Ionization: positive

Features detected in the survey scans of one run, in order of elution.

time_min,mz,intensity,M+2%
14.93,422.370,5.2e1,-
14.93,522.498,5.0e1,-
14.93,151.953,3.4e1,-
14.93,588.556,3.4e1,-
14.93,602.568,3.2e1,-
14.93,498.501,3.2e1,-
14.93,445.325,5.7e1,-
14.93,401.284,4.5e1,-
14.93,523.493,3.8e1,-
14.93,535.499,3.5e1,-
14.94,538.534,4.9e1,-
14.94,580.566,4.3e1,-
14.94,514.444,3.4e1,-
14.95,223.992,8.9e1,-
14.95,530.458,6.2e1,-
14.95,505.447,3.8e1,-
14.95,568.587,3.3e1,-
14.96,453.411,5.4e1,-
14.96,562.537,4.5e1,-
14.96,174.962,4.5e1,-
14.96,598.490,4.3e1,-
14.96,634.634,4.1e1,-
14.96,716.545,4.0e1,-
14.96,648.643,3.7e1,-
14.96,617.469,3.1e1,-
14.97,466.432,9.8e1,-
14.98,507.476,4.3e1,-
14.98,241.884,4.2e1,-
14.98,427.391,3.5e1,-
14.98,586.462,3.4e1,-
14.98,572.451,8.1e1,-
14.98,520.487,7.3e1,-
14.98,548.517,6.8e1,-
14.98,443.341,4.9e1,-
14.98,607.608,3.1e1,-
14.99,468.451,9.5e1,-
14.99,532.482,7.0e1,-
14.99,576.550,4.9e1,-
14.99,582.594,3.5e1,-
14.99,662.650,3.4e1,-
